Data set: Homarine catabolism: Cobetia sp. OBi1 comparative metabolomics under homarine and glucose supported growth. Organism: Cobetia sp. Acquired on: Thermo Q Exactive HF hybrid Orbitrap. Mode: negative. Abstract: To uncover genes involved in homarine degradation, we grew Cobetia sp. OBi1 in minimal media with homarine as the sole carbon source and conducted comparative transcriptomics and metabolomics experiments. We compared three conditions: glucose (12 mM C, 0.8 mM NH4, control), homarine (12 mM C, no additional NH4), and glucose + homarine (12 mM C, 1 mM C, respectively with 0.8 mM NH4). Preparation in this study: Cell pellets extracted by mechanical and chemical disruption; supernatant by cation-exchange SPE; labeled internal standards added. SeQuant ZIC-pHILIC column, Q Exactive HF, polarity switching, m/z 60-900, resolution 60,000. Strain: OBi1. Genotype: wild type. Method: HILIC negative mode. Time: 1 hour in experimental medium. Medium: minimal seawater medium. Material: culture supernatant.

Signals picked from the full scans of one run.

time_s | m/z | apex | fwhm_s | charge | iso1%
777 | 298.914 | 1.0e5 | 16 | - | -
777 | 146.024 | 9.0e4 | 21 | - | -
777 | 77.969 | 7.3e4 | 10 | - | -
778 | 100.490 | 9.9e4 | 4 | - | -
778 | 206.163 | 7.6e4 | 19 | - | -
779 | 215.083 | 5.1e4 | 10 | - | -
780 | 141.001 | 2.6e5 | 33 | - | -
780 | 180.981 | 9.7e4 | 21 | - | -
781 | 160.051 | 2.1e5 | 11 | - | -
781 | 172.062 | 2.0e5 | 13 | - | -
781 | 228.089 | 1.3e5 | 18 | - | -
781 | 225.089 | 1.2e5 | 12 | - | -
781 | 227.129 | 1.0e5 | 40 | - | -
781 | 205.073 | 9.1e4 | 10 | - | -
781 | 191.094 | 9.0e4 | 11 | - | -
781 | 143.036 | 8.5e4 | 6 | - | -
781 | 61.009 | 8.4e4 | 8 | - | -
781 | 186.988 | 8.3e4 | 8 | - | -
781 | 159.030 | 7.1e4 | 12 | - | -
781 | 178.062 | 7.0e4 | 11 | - | -
781 | 158.035 | 5.5e4 | 9 | - | -
782 | 133.040 | 1.5e5 | 13 | - | -
782 | 161.083 | 1.3e5 | 10 | - | -
782 | 150.030 | 1.1e5 | 19 | - | -
782 | 98.035 | 1.0e5 | 17 | - | -
782 | 159.011 | 7.7e4 | 42 | - | -
782 | 158.072 | 6.3e4 | 6 | - | -
783 | 184.063 | 1.3e5 | 11 | - | -
783 | 100.003 | 9.7e4 | 63 | - | -
783 | 156.056 | 9.2e4 | 9 | - | -
783 | 255.100 | 7.3e4 | 11 | - | -
783 | 179.057 | 6.4e4 | 4 | - | -
783 | 147.031 | 5.7e4 | 9 | - | -
784 | 222.968 | 4.0e5 | 22 | - | -
784 | 90.009 | 3.0e5 | 15 | - | -
784 | 116.025 | 1.8e5 | 20 | - | -
784 | 210.079 | 1.6e5 | 20 | - | -
784 | 203.093 | 8.5e4 | 27 | - | -
784 | 117.091 | 6.6e4 | 5 | - | -
784 | 85.040 | 6.5e4 | 13 | - | -
786 | 65.997 | 3.4e5 | 10 | - | -
786 | 93.008 | 2.4e5 | 18 | - | -
786 | 79.956 | 1.6e5 | 17 | - | -
786 | 193.073 | 1.1e5 | 11 | - | -
786 | 158.975 | 1.0e5 | 19 | - | -
786 | 200.058 | 1.0e5 | 11 | - | -
786 | 84.019 | 9.4e4 | 21 | - | -
786 | 201.985 | 9.3e4 | 13 | - | -
786 | 146.055 | 7.7e4 | 8 | - | -
786 | 169.051 | 7.3e4 | 8 | - | -
786 | 116.034 | 5.3e4 | 10 | - | -
787 | 204.497 | 2.4e5 | 20 | - | -
788 | 171.983 | 2.7e5 | 17 | - | -
788 | 100.490 | 2.1e5 | 5 | - | -
788 | 285.965 | 1.0e5 | 20 | - | -
788 | 283.630 | 7.1e4 | 11 | - | -
788 | 112.039 | 5.3e4 | 6 | - | -
789 | 424.963 | 3.0e5 | 15 | - | -
789 | 452.930 | 1.9e5 | 20 | - | -
789 | 185.083 | 1.4e5 | 17 | - | -
789 | 196.063 | 1.3e5 | 9 | - | -
789 | 461.035 | 1.2e5 | 13 | - | -
789 | 124.019 | 6.5e4 | 39 | - | -
790 | 157.011 | 2.0e5 | 23 | - | -
790 | 91.021 | 1.7e5 | 104 | - | -
790 | 262.961 | 1.7e5 | 18 | - | -
790 | 181.328 | 1.5e5 | 14 | - | -
790 | 61.036 | 7.6e4 | 24 | - | -
790 | 240.966 | 5.9e4 | 9 | - | -
791 | 100.490 | 2.1e5 | 8 | - | -
791 | 220.976 | 1.3e5 | 9 | - | -
791 | 95.013 | 1.3e5 | 16 | - | -
791 | 100.986 | 1.2e5 | 23 | - | -
791 | 61.027 | 9.1e4 | 32 | - | -
791 | 104.024 | 5.5e4 | 23 | - | -
792 | 185.010 | 8.0e4 | 15 | - | -
792 | 215.083 | 8.0e4 | 11 | - | -
792 | 123.996 | 5.3e4 | 30 | - | -
793 | 156.996 | 1.1e5 | 25 | - | -
793 | 239.088 | 9.1e4 | 6 | - | -
793 | 168.981 | 8.2e4 | 14 | - | -
794 | 135.067 | 7.7e4 | 27 | - | -
794 | 94.004 | 6.9e4 | 8 | - | -
794 | 173.083 | 2.2e5 | 4 | - | -
794 | 201.078 | 1.6e5 | 10 | - | -
794 | 178.062 | 8.3e4 | 13 | - | -
794 | 243.100 | 7.5e4 | 13 | - | -
794 | 256.944 | 7.2e4 | 13 | - | -
794 | 201.985 | 6.8e4 | 7 | - | -
795 | 71.013 | 7.6e4 | 25 | - | -
795 | 166.957 | 6.8e4 | 22 | - | -
796 | 152.035 | 8.0e4 | 54 | - | -
796 | 376.948 | 6.6e4 | 11 | - | -
798 | 206.163 | 7.4e4 | 34 | - | -
799 | 222.008 | 1.1e5 | 7 | - | -
799 | 191.057 | 9.9e4 | 17 | - | -
799 | 101.035 | 7.5e4 | 17 | - | -
799 | 112.039 | 7.0e4 | 20 | - | -
799 | 320.896 | 5.5e4 | 15 | - | -
801 | 188.939 | 7.3e4 | 16 | - | -
803 | 198.023 | 6.6e4 | 12 | - | -
803 | 339.201 | 5.8e4 | 6 | - | -
804 | 298.914 | 1.2e5 | 26 | - | -
804 | 76.990 | 5.8e4 | 16 | - | -
805 | 162.960 | 1.4e5 | 28 | - | -
805 | 139.975 | 6.5e4 | 9 | - | -
806 | 185.010 | 7.7e4 | 12 | - | -
806 | 228.932 | 7.3e4 | 13 | - | -
806 | 111.937 | 6.8e4 | 10 | - | -
806 | 227.202 | 5.7e4 | 10 | - | -
807 | 165.041 | 5.1e4 | 8 | - | -
809 | 61.009 | 1.0e5 | 15 | - | -
810 | 184.938 | 1.0e5 | 29 | - | -
810 | 144.975 | 8.1e4 | 44 | - | -
810 | 160.062 | 7.6e4 | 16 | - | -
810 | 146.024 | 6.8e4 | 8 | - | -
811 | 170.028 | 5.8e4 | 6 | - | -
812 | 89.013 | 1.6e5 | 13 | - | -
812 | 146.055 | 1.2e5 | 20 | - | -
812 | 169.051 | 1.1e5 | 5 | - | -
812 | 193.073 | 9.6e4 | 10 | - | -
812 | 142.040 | 9.5e4 | 5 | - | -
812 | 200.058 | 7.7e4 | 6 | - | -
812 | 117.045 | 6.7e4 | 16 | - | -
813 | 272.884 | 9.1e4 | 23 | - | -
813 | 117.928 | 6.7e4 | 9 | - | -
814 | 211.074 | 8.4e4 | 16 | - | -
814 | 147.030 | 8.0e4 | 7 | - | -
814 | 110.024 | 7.3e4 | 31 | - | -
814 | 199.062 | 7.1e4 | 9 | - | -
814 | 214.080 | 4.7e5 | 66 | - | -
814 | 141.001 | 2.8e5 | 35 | - | -
814 | 82.960 | 1.1e5 | 19 | - | -
814 | 95.975 | 8.7e4 | 19 | - | -
814 | 222.008 | 8.5e4 | 8 | - | -
814 | 192.910 | 7.0e4 | 6 | - | -
814 | 124.023 | 5.5e4 | 17 | - | -
815 | 216.981 | 2.7e5 | 19 | - | -
815 | 183.067 | 1.2e5 | 9 | - | -
815 | 204.089 | 9.1e4 | 24 | - | -
815 | 182.009 | 7.4e4 | 10 | - | -
815 | 339.201 | 5.8e4 | 8 | - | -
816 | 158.934 | 1.5e5 | 22 | - | -
817 | 194.906 | 2.9e5 | 37 | - | -
817 | 100.003 | 8.8e4 | 19 | - | -
817 | 179.057 | 8.1e4 | 16 | - | -
817 | 162.030 | 7.5e4 | 8 | - | -
817 | 124.001 | 5.1e4 | 8 | - | -
818 | 115.076 | 2.4e5 | 205 | - | -
818 | 61.017 | 1.8e5 | 6 | - | -
818 | 200.094 | 1.1e5 | 16 | - | -
818 | 127.050 | 1.0e5 | 45 | - | -
818 | 235.122 | 8.0e4 | 27 | - | -
818 | 411.058 | 7.4e4 | 25 | - | -
818 | 159.011 | 7.3e4 | 10 | - | -
819 | 210.060 | 3.8e5 | 36 | - | -
819 | 61.115 | 3.0e5 | 9 | - | -
819 | 293.177 | 9.3e4 | 18 | - | -
819 | 224.907 | 8.1e4 | 9 | - | -
819 | 126.030 | 5.8e4 | 8 | - | -
819 | 143.071 | 5.7e4 | 10 | - | -
820 | 172.062 | 1.9e5 | 31 | - | -
820 | 207.089 | 6.0e4 | 13 | - | -
821 | 158.016 | 1.0e5 | 30 | - | -
822 | 112.014 | 7.4e4 | 10 | - | -
823 | 150.067 | 4.6e5 | 20 | - | -
823 | 162.067 | 3.8e5 | 21 | - | -
823 | 138.067 | 3.2e5 | 11 | - | -
823 | 189.078 | 3.1e5 | 20 | - | -
823 | 173.083 | 2.3e5 | 9 | - | -
823 | 157.011 | 1.7e5 | 38 | - | -
823 | 166.062 | 1.6e5 | 7 | - | -
823 | 134.072 | 1.4e5 | 22 | - | -
823 | 152.046 | 1.4e5 | 20 | - | -
823 | 164.046 | 1.4e5 | 10 | - | -
823 | 158.047 | 1.2e5 | 20 | - | -
823 | 138.030 | 1.2e5 | 19 | - | -
823 | 203.094 | 1.2e5 | 20 | - | -
823 | 72.992 | 1.2e5 | 58 | - | -
823 | 76.987 | 1.1e5 | 16 | - | -
823 | 164.082 | 1.1e5 | 27 | - | -
823 | 178.062 | 9.6e4 | 11 | - | -
823 | 188.057 | 9.1e4 | 6 | - | -
823 | 243.100 | 8.7e4 | 20 | - | -
823 | 191.094 | 8.6e4 | 25 | - | -
823 | 174.078 | 8.4e4 | 9 | - | -
823 | 92.033 | 7.7e4 | 20 | - | -
823 | 196.063 | 7.4e4 | 7 | - | -
823 | 249.970 | 7.0e4 | 28 | - | -
823 | 115.029 | 6.0e4 | 7 | - | -
824 | 118.040 | 4.9e5 | 10 | - | -
824 | 122.035 | 4.9e5 | 20 | - | -
824 | 121.051 | 4.8e5 | 11 | - | -
824 | 159.067 | 3.9e5 | 19 | - | -
824 | 133.051 | 3.9e5 | 10 | - | -
824 | 107.024 | 3.5e5 | 26 | - | -
824 | 90.009 | 3.3e5 | 7 | - | -
824 | 186.078 | 3.3e5 | 16 | - | -
824 | 175.062 | 3.2e5 | 7 | - | -
824 | 149.046 | 2.3e5 | 21 | - | -
